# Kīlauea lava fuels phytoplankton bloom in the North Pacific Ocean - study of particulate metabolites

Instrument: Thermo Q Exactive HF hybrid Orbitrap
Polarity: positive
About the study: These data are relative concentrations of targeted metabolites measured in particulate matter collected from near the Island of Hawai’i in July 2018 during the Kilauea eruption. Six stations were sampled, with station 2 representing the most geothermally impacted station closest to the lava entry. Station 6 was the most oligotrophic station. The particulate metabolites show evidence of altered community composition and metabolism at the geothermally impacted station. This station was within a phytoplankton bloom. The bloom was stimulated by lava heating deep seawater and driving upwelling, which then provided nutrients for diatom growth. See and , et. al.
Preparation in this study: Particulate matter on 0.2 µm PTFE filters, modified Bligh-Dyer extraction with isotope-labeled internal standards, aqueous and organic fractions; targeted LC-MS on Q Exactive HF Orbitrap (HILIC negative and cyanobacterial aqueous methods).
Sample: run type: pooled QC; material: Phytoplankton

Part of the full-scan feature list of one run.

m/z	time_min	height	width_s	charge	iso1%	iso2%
164.067	0.52	5.5e5	1	-	-	-
114.972	0.53	6.9e5	3	-	-	-
141.051	0.53	5.5e5	2	-	-	-
195.994	0.53	4.2e5	3	-	-	-
152.995	0.53	3.7e5	3	-	-	-
90.948	0.53	3.6e5	2	-	-	-
111.092	0.53	3.6e5	2	-	-	-
96.961	0.53	3.3e5	2	-	-	-
121.966	0.53	3.3e5	4	-	-	-
136.062	0.53	2.8e5	2	-	-	-
169.998	0.53	1.7e5	3	-	-	-
109.076	0.53	1.6e5	4	-	-	-
191.956	0.53	1.4e5	3	-	-	-
103.956	0.53	1.3e5	3	-	-	-
107.951	0.53	1.3e5	3	-	-	-
159.962	0.53	1.1e5	3	-	-	-
112.087	0.53	1.1e5	2	-	-	-
135.945	0.53	1.1e5	2	-	-	-
126.956	0.53	1.1e5	3	-	-	-
215.980	0.53	9.3e4	3	-	-	-
97.077	0.53	8.2e4	3	-	-	-
108.518	0.53	8.1e4	2	-	-	-
236.939	0.53	8.1e4	3	-	-	-
151.098	0.53	7.7e4	2	-	-	-
293.999	0.53	7.6e4	3	-	-	-
184.486	0.53	7.2e4	2	-	-	-
184.961	0.53	7.1e4	3	-	-	-
113.108	0.53	7.0e4	2	-	-	-
207.925	0.53	6.9e4	3	-	-	-
185.042	0.53	6.8e4	2	-	-	-
99.011	0.53	6.2e4	2	-	-	-
275.889	0.53	6.2e4	2	-	-	-
284.834	0.53	5.8e4	2	-	-	-
132.975	0.53	5.5e4	3	-	-	-
252.973	0.53	5.3e4	3	-	-	-
129.951	0.53	4.4e4	3	-	-	-
292.885	0.53	4.3e4	3	-	-	-
202.951	0.53	4.1e4	3	-	-	-
99.092	0.53	3.9e4	3	-	-	-
170.469	0.53	3.7e4	2	-	-	-
296.857	0.53	3.1e4	3	-	-	-
165.983	0.53	3.8e5	4	-	-	-
189.959	0.53	3.8e5	3	-	-	-
146.961	0.53	3.0e5	3	-	-	-
111.985	0.53	2.4e5	3	-	-	-
213.983	0.53	2.4e5	4	-	-	-
354.033	0.53	1.8e5	3	-	-	-
166.943	0.53	1.6e5	3	-	-	-
130.086	0.53	1.6e5	3	-	-	-
216.096	0.53	1.1e5	3	-	-	-
125.961	0.53	7.1e4	3	-	-	-
127.967	0.53	6.5e4	3	-	-	-
293.855	0.53	5.7e4	3	-	-	-
104.009	0.53	4.3e4	3	-	-	-
155.987	0.53	4.1e4	3	-	-	-
122.019	0.54	4.9e5	3	-	-	-
227.983	0.54	2.5e5	3	-	-	-
178.123	0.54	1.5e5	3	-	-	-
204.967	0.54	1.2e5	3	-	-	-
303.884	0.54	7.0e4	3	-	-	-
139.982	0.54	6.4e4	3	-	-	-
105.954	0.54	5.4e4	3	-	-	-
316.053	0.54	4.1e4	3	-	-	-
329.040	0.54	3.6e4	3	-	-	-
150.014	0.54	4.4e5	3	-	-	-
97.029	0.54	3.5e5	4	-	-	-
99.045	0.54	1.8e5	3	-	-	-
222.113	0.54	7.6e4	3	-	-	-
255.011	0.54	7.0e4	4	-	-	-
196.550	0.54	5.1e4	3	-	-	-
168.940	0.54	4.4e4	3	-	-	-
135.965	0.54	4.4e4	2	-	-	-
166.983	0.54	4.2e4	3	-	-	-
317.091	0.54	3.8e4	2	-	-	-
144.102	0.54	3.3e4	2	-	-	-
97.065	0.55	3.9e5	4	-	-	-
133.968	0.55	1.0e5	3	-	-	-
160.987	0.55	6.2e4	3	-	-	-
217.954	0.55	5.8e4	3	-	-	-
157.085	0.55	4.5e4	3	-	-	-
167.143	0.55	3.4e4	2	-	-	-
108.045	0.55	4.5e5	4	1	8	-
156.984	0.55	3.1e5	3	-	-	-
231.116	0.55	2.2e5	3	1	14	-
122.037	0.55	8.8e4	3	-	-	-
259.148	0.55	8.1e4	3	-	-	-
128.071	0.55	5.9e4	2	-	-	-
112.076	0.55	5.8e4	3	-	-	-
98.061	0.55	5.8e4	3	-	-	-
223.097	0.55	5.4e4	2	-	-	-
111.056	0.55	4.0e4	2	-	-	-
170.958	0.55	3.7e4	2	-	-	-
177.973	0.55	3.7e4	2	-	-	-
117.550	0.55	3.6e4	1	-	-	-
161.096	0.55	3.5e4	2	-	-	-
445.120	0.55	3.5e4	2	-	-	-
214.064	0.55	3.3e4	2	-	-	-
199.181	0.55	3.2e4	2	-	-	-
114.092	0.56	3.3e5	4	-	-	-
127.076	0.56	2.7e5	3	-	-	-
100.113	0.56	2.5e5	4	-	-	-
196.048	0.56	2.1e5	4	-	-	-
153.127	0.56	1.5e5	3	-	-	-
127.112	0.56	1.2e5	3	-	-	-
198.011	0.56	1.0e5	3	-	-	-
153.091	0.56	1.0e5	3	-	-	-
174.995	0.56	8.6e4	3	-	-	-
108.022	0.56	7.9e4	3	-	-	-
135.044	0.56	7.9e4	3	-	-	-
216.054	0.56	7.3e4	2	-	-	-
169.122	0.56	7.0e4	2	-	-	-
136.076	0.56	6.9e4	3	-	-	-
104.071	0.56	5.9e4	3	-	-	-
111.541	0.56	5.3e4	3	-	-	-
168.961	0.56	5.2e4	2	-	-	-
123.044	0.56	4.3e4	2	-	-	-
200.008	0.56	4.0e4	3	-	-	-
123.055	0.56	3.9e4	2	-	-	-
176.992	0.56	3.7e4	2	-	-	-
231.019	0.56	3.5e4	2	-	-	-
126.055	0.56	3.1e4	2	-	-	-
225.029	0.56	3.1e4	1	-	-	-
286.942	0.56	3.0e4	1	-	-	-
115.076	0.56	7.0e5	4	1	7	-
102.092	0.56	5.9e5	3	-	-	-
129.091	0.56	5.6e5	3	-	-	-
101.060	0.56	4.7e5	4	-	-	-
94.066	0.56	4.5e5	4	-	-	-
95.019	0.56	3.7e5	3	-	-	-
173.030	0.56	3.6e5	4	-	-	-
143.107	0.56	3.5e5	3	-	-	-
111.081	0.56	3.2e5	3	-	-	-
136.022	0.56	2.7e5	3	-	-	-
122.060	0.56	2.7e5	3	-	-	-
109.102	0.56	1.7e5	3	-	-	-
139.075	0.56	1.5e5	3	-	-	-
125.060	0.56	1.4e5	3	-	-	-
109.065	0.56	1.2e5	3	-	-	-
339.069	0.56	1.1e5	3	-	-	-
157.122	0.56	1.1e5	3	-	-	-
116.071	0.56	1.1e5	3	-	-	-
116.107	0.56	1.0e5	3	-	-	-
260.954	0.56	1.0e5	2	-	-	-
171.138	0.56	8.1e4	3	-	-	-
226.053	0.56	8.1e4	3	-	-	-
177.055	0.56	7.5e4	4	-	-	-
189.980	0.56	7.2e4	3	-	-	-
167.107	0.56	7.0e4	3	-	-	-
196.017	0.56	6.8e4	3	-	-	-
185.154	0.56	5.9e4	3	-	-	-
149.096	0.56	5.1e4	2	-	-	-
149.060	0.56	4.7e4	4	-	-	-
96.045	0.56	4.4e4	3	-	-	-
165.091	0.56	4.2e4	2	-	-	-
119.049	0.56	3.8e4	2	-	-	-
148.019	0.57	6.7e5	2	-	-	-
113.060	0.57	4.1e5	3	-	-	-
176.013	0.57	3.7e5	2	-	-	-
139.112	0.57	3.4e5	3	-	-	-
99.081	0.57	3.4e5	3	-	-	-
125.096	0.57	2.6e5	3	-	-	-
113.096	0.57	2.5e5	3	-	-	-
210.058	0.57	1.9e5	3	-	-	-
121.101	0.57	1.1e5	3	-	-	-
137.060	0.57	9.7e4	3	-	-	-
155.107	0.57	8.0e4	3	-	-	-
126.983	0.57	6.7e4	3	-	-	-
198.001	0.57	5.7e4	2	-	-	-
137.096	0.57	5.6e4	4	-	-	-
102.013	0.58	4.5e5	1	-	-	-
323.091	0.59	7.7e5	2	-	-	-
200.077	0.59	6.4e5	1	-	-	-
261.461	0.59	8.2e5	1	-	-	-
181.072	0.59	8.2e5	4	-	-	-
129.979	0.59	8.0e5	1	-	-	-
299.474	0.59	7.9e5	2	-	-	-
389.430	0.59	6.9e5	2	-	-	-
225.987	0.59	6.7e5	1	-	-	-
114.559	0.60	7.2e5	3	-	-	-
396.901	0.60	7.0e5	2	-	-	-
196.039	0.60	6.9e5	3	-	-	-
311.951	0.60	6.6e5	2	-	-	-
104.050	0.60	8.2e5	3	-	-	-
341.419	0.60	7.2e5	2	-	-	-
357.920	0.60	6.4e5	2	-	-	-
366.428	0.61	8.0e5	2	-	-	-
139.487	0.61	8.0e5	3	-	-	-
171.509	0.61	7.7e5	2	-	-	-
426.894	0.61	7.4e5	2	-	-	-
98.551	0.61	7.2e5	2	-	-	-
104.908	0.61	7.1e5	4	-	-	-
217.470	0.61	7.0e5	2	-	-	-
103.551	0.61	6.6e5	2	-	-	-
438.912	0.61	6.4e5	3	-	-	-
330.941	0.61	6.2e5	2	-	-	-
284.004	0.61	5.9e5	3	-	-	-
378.243	0.61	8.2e5	2	-	-	-
186.497	0.61	7.9e5	3	-	-	-
164.492	0.61	7.9e5	2	-	-	-
180.575	0.61	7.8e5	4	-	-	-
102.533	0.61	7.4e5	2	-	-	-
499.352	0.61	6.4e5	2	-	-	-
92.523	0.61	5.0e5	4	-	-	-
320.920	0.62	8.0e5	2	-	-	-
209.446	0.62	7.9e5	2	-	-	-
483.875	0.62	7.9e5	2	-	-	-
128.495	0.62	7.7e5	2	-	-	-
178.015	0.62	7.5e5	3	-	-	-
424.879	0.62	7.4e5	2	-	-	-
327.976	0.62	6.7e5	4	-	-	-
453.207	0.62	6.7e5	2	-	-	-
285.427	0.62	5.3e5	2	-	-	-
373.249	0.62	5.2e5	2	-	-	-
327.278	0.62	8.1e5	3	3	87	-
283.479	0.62	7.9e5	2	-	-	-
173.497	0.62	7.6e5	2	-	-	-
265.967	0.62	7.4e5	4	-	-	-
409.920	0.62	5.1e5	2	-	-	-
235.481	0.63	7.5e5	2	-	-	-
148.991	0.63	7.5e5	3	-	-	-
243.501	0.63	6.6e5	2	-	-	-
487.843	0.63	8.1e5	2	-	-	-
437.916	0.63	6.6e5	3	-	-	-
101.977	0.64	6.0e5	1	-	-	-
115.958	0.64	5.0e5	1	-	-	-
200.044	0.64	4.6e5	1	-	-	-
323.843	0.65	8.0e5	1	-	-	-
281.898	0.65	8.0e5	1	-	-	-
394.818	0.65	7.4e5	1	-	-	-
279.901	0.65	7.3e5	1	-	-	-
271.869	0.65	7.0e5	1	-	-	-
175.913	0.65	6.6e5	3	-	-	-
396.815	0.65	6.2e5	1	-	-	-
202.959	0.65	5.1e5	2	-	-	-
185.023	0.65	4.9e5	3	-	-	-
169.964	0.65	4.6e5	1	-	-	-
231.875	0.65	7.2e5	3	-	-	-
233.872	0.65	6.0e5	3	-	-	-
514.650	0.65	5.3e5	2	-	-	-
214.942	0.65	4.8e5	3	-	-	-
504.621	0.65	4.6e5	1	-	-	-
406.765	0.65	4.2e5	2	-	-	-
208.859	0.65	3.6e5	2	-	-	-
516.648	0.65	3.5e5	1	-	-	-
454.695	0.65	3.4e5	2	-	-	-
191.927	0.65	3.2e5	2	-	-	-
298.776	0.67	4.4e5	2	-	-	-
192.845	0.68	8.1e5	3	-	-	-
522.622	0.68	8.1e5	2	-	-	-
424.679	0.68	7.9e5	2	-	-	-
368.718	0.68	7.8e5	3	-	-	-
250.840	0.68	7.2e5	3	-	-	-
660.507	0.68	6.7e5	2	-	-	-
760.448	0.68	6.7e5	2	-	-	-
252.801	0.68	6.6e5	3	-	-	-
393.716	0.68	6.4e5	2	-	-	-
720.463	0.68	6.2e5	2	-	-	-
818.407	0.68	5.7e5	2	-	-	-
238.820	0.68	5.6e5	3	-	-	-
762.444	0.68	5.4e5	2	-	-	-
291.830	0.68	5.4e5	3	-	-	-
758.451	0.68	5.0e5	2	-	-	-
399.707	0.68	4.1e5	2	-	-	-
878.362	0.68	4.0e5	2	-	-	-
250.800	0.68	3.9e5	2	-	-	-
480.641	0.68	3.8e5	2	-	-	-
512.653	0.68	3.7e5	2	-	-	-
880.358	0.68	3.6e5	1	-	-	-
407.747	0.68	3.3e5	2	-	-	-
828.435	0.68	8.1e5	2	-	-	-
658.510	0.68	8.0e5	2	-	-	-
670.519	0.68	7.9e5	2	-	-	-
486.632	0.68	7.8e5	2	-	-	-
840.401	0.68	7.7e5	2	-	-	-
320.770	0.68	7.3e5	2	-	-	-
716.468	0.68	7.0e5	2	-	-	-
502.633	0.68	7.0e5	2	-	-	-
598.554	0.68	6.6e5	1	-	-	-
820.403	0.68	6.5e5	2	-	-	-
684.496	0.68	6.5e5	1	-	-	-
496.643	0.68	6.5e5	2	-	-	-
648.525	0.68	6.5e5	2	-	-	-
98.920	0.68	6.4e5	2	-	-	-
568.580	0.68	6.3e5	2	-	-	-
738.459	0.68	6.3e5	1	-	-	-
510.621	0.68	6.2e5	2	-	-	-
830.432	0.68	6.2e5	2	-	-	-
842.396	0.68	6.1e5	1	-	-	-
655.528	0.68	5.8e5	1	1	66	-
202.856	0.68	5.6e5	2	-	-	-
653.531	0.68	5.6e5	2	-	-	-
788.433	0.68	5.5e5	2	-	-	-
368.714	0.68	5.4e5	1	-	-	-
532.607	0.68	5.4e5	2	-	-	-
656.512	0.68	5.4e5	2	-	-	-
660.532	0.68	5.3e5	1	-	-	-
838.405	0.68	5.2e5	1	-	-	-
590.566	0.68	5.2e5	2	-	-	-
876.364	0.68	5.2e5	2	-	-	-
794.421	0.68	5.1e5	2	-	-	-
422.682	0.68	5.1e5	2	-	-	-
714.471	0.68	5.0e5	1	-	-	-
662.504	0.68	4.8e5	2	-	-	-
308.759	0.68	4.8e5	2	-	-	-
763.513	0.68	4.8e5	1	-	-	-
276.789	0.68	4.4e5	2	-	-	-
663.515	0.68	4.4e5	1	-	-	-
538.598	0.68	4.4e5	2	-	-	-
580.581	0.68	4.4e5	2	-	-	-
289.833	0.68	4.3e5	2	-	-	-
333.811	0.68	3.6e5	2	-	-	-
712.518	0.69	8.0e5	3	-	-	-
710.521	0.69	7.9e5	2	-	-	-
474.692	0.69	7.7e5	2	-	-	-
318.792	0.69	7.6e5	4	-	-	-
626.538	0.69	7.4e5	2	-	-	-
334.747	0.69	6.9e5	2	-	-	-
650.566	0.69	6.9e5	3	-	-	-
826.438	0.69	6.3e5	2	-	-	-
598.598	0.69	5.7e5	3	-	-	-
416.689	0.69	5.3e5	1	-	-	-
306.808	0.69	5.2e5	3	-	-	-
532.651	0.69	5.0e5	2	-	-	-
656.557	0.69	4.8e5	2	-	-	-
474.648	0.69	4.5e5	2	-	-	-
154.880	0.69	4.5e5	2	-	-	-
494.662	0.69	4.4e5	3	-	-	-
708.524	0.69	4.0e5	2	-	-	-
320.789	0.69	3.8e5	3	-	-	-
612.576	0.69	3.4e5	1	-	-	-
424.722	0.69	3.3e5	1	-	-	-
364.766	0.69	8.2e5	3	-	-	-
730.518	0.69	8.1e5	2	-	-	-
678.551	0.69	8.1e5	2	-	-	-
794.468	0.69	8.0e5	2	-	-	-
504.675	0.69	7.8e5	2	-	-	-
342.779	0.69	7.4e5	2	-	-	-
572.617	0.69	7.2e5	2	-	-	-
736.509	0.69	7.1e5	2	-	-	-
200.877	0.69	7.0e5	5	-	-	-
620.592	0.69	6.9e5	2	-	-	-
454.702	0.69	6.7e5	2	-	-	-
574.614	0.69	6.6e5	2	-	-	-
612.604	0.69	6.3e5	2	-	-	-
446.717	0.69	6.0e5	1	-	-	-
788.476	0.69	5.4e5	2	-	-	-
300.771	0.69	5.3e5	2	-	-	-
552.621	0.69	5.1e5	2	-	-	-
225.926	0.69	4.8e5	5	-	-	-
241.999	0.69	4.8e5	2	-	-	-
576.612	0.69	4.5e5	1	-	-	-
202.874	0.69	4.5e5	5	-	-	-
285.882	0.69	4.0e5	3	-	-	-
630.572	0.69	3.7e5	3	-	-	-
554.617	0.69	3.4e5	2	-	-	-
378.747	0.69	3.3e5	3	-	-	-
246.852	0.70	8.2e5	3	-	-	-
602.636	0.70	8.0e5	2	-	-	-
277.098	0.70	7.8e5	3	-	-	-
348.814	0.70	7.8e5	1	-	-	-
326.823	0.70	7.7e5	3	-	-	-
194.928	0.70	7.4e5	3	-	-	-
150.932	0.70	7.4e5	2	-	-	-
328.820	0.70	7.2e5	3	-	-	-
406.772	0.70	7.2e5	1	-	-	-
524.687	0.70	6.9e5	1	-	-	-
484.721	0.70	6.6e5	2	-	-	-
396.790	0.70	6.5e5	2	-	-	-
268.864	0.70	6.4e5	2	-	-	-
662.591	0.70	6.4e5	2	-	-	-
740.547	0.70	6.3e5	2	-	-	-
444.737	0.70	6.2e5	2	-	-	-
622.633	0.70	5.9e5	1	-	-	-
754.570	0.70	5.9e5	1	-	-	-
696.612	0.70	5.4e5	1	-	-	-
672.620	0.70	5.4e5	2	-	-	-
664.589	0.70	5.0e5	2	-	-	-
720.550	0.70	4.8e5	2	-	-	-
540.640	0.70	4.6e5	3	-	-	-
542.680	0.70	4.6e5	2	-	-	-
554.706	0.70	8.1e5	2	-	-	-
692.618	0.70	8.0e5	1	-	-	-
436.792	0.70	8.0e5	2	-	-	-
466.729	0.70	7.7e5	1	-	-	-
272.944	0.70	7.7e5	1	-	-	-
752.573	0.70	7.6e5	2	-	-	-
350.811	0.70	7.0e5	1	-	-	-
612.665	0.70	7.0e5	2	-	-	-
330.903	0.70	6.9e5	1	-	-	-
556.703	0.70	6.9e5	2	-	-	-
614.662	0.70	5.8e5	2	-	-	-
494.750	0.70	5.7e5	1	-	-	-
506.776	0.70	5.7e5	1	-	-	-
448.817	0.70	5.4e5	1	-	-	-
220.934	0.70	5.4e5	2	-	-	-
232.908	0.70	5.3e5	3	-	-	-
210.906	0.70	4.8e5	2	-	-	-
124.037	0.70	4.2e5	10	-	-	-
336.852	0.70	3.8e5	1	-	-	-
406.784	0.70	3.7e5	4	-	-	-
